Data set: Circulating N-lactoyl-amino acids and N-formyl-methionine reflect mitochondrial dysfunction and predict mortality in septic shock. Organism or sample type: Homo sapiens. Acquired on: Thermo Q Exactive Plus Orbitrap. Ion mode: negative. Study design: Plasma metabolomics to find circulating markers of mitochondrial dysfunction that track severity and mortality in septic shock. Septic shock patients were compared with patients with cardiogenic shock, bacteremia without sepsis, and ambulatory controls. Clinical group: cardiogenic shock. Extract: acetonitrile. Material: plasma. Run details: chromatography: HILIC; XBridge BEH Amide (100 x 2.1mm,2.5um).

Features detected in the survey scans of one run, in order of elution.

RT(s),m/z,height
354,661.041,4.5e5
354,825.047,4.2e5
354,386.774,3.1e5
354,659.063,3.1e5
354,228.062,2.4e5
354,579.039,2.0e5
354,125.036,1.6e5
354,821.505,1.5e5
355,128.035,9.2e5
355,880.048,3.5e5
355,113.993,2.9e5
355,883.088,2.2e5
355,371.015,2.1e5
357,318.069,7.3e5
357,340.051,4.3e5
357,400.072,3.8e5
357,422.054,3.2e5
357,79.451,2.6e5
357,109.041,1.7e5
357,70.451,1.3e5
358,82.003,9.0e5
358,258.047,7.4e5
358,176.044,3.4e5
358,188.104,3.3e5
358,619.020,3.1e5
358,504.057,2.9e5
358,482.075,2.6e5
358,126.017,2.0e5
358,838.043,1.7e5
358,140.986,1.5e5
358,140.944,1.4e5
359,517.061,6.6e5
359,268.042,6.4e5
359,350.045,6.2e5
359,432.048,5.8e5
359,514.051,4.6e5
359,305.196,3.7e5
359,599.064,3.4e5
359,681.066,2.6e5
359,208.020,2.2e5
359,188.045,2.1e5
359,596.054,2.1e5
359,511.026,1.7e5
360,141.028,6.3e5
360,377.055,5.6e5
360,141.003,4.8e5
360,387.006,4.1e5
360,97.027,2.7e5
360,211.030,2.5e5
360,222.062,1.5e5
361,295.052,6.4e5
361,459.058,3.9e5
361,113.036,3.5e5
361,541.062,3.1e5
361,237.069,2.3e5
361,74.025,2.2e5
361,136.052,1.8e5
361,623.064,1.4e5
361,101.011,1.1e5
362,304.847,5.0e5
362,114.020,2.0e5
362,688.973,1.8e5
362,235.031,1.7e5
362,173.053,1.4e5
362,412.991,1.3e5
362,317.034,1.3e5
362,114.056,9.1e4
362,98.974,8.4e4
363,275.039,1.0e6
363,141.035,8.6e5
363,237.049,8.1e5
363,319.052,3.7e5
363,357.041,2.5e5
363,166.994,2.1e5
363,265.017,2.0e5
363,135.030,1.8e5
363,439.045,1.8e5
363,401.055,1.7e5
363,90.028,7.0e4
365,141.000,6.8e5
365,660.097,2.8e5
365,153.017,1.7e5
365,269.098,1.5e5
365,109.986,1.5e5
365,321.080,1.3e5
366,496.090,1.0e6
366,307.115,9.8e5
366,332.034,6.2e5
366,228.049,6.0e5
366,414.037,4.8e5
366,290.074,3.6e5
366,389.118,3.4e5
366,496.040,3.3e5
366,348.141,2.4e5
366,102.056,2.3e5
366,372.077,2.1e5
366,147.049,2.0e5
366,313.135,1.9e5
366,233.066,1.6e5
366,331.000,1.6e5
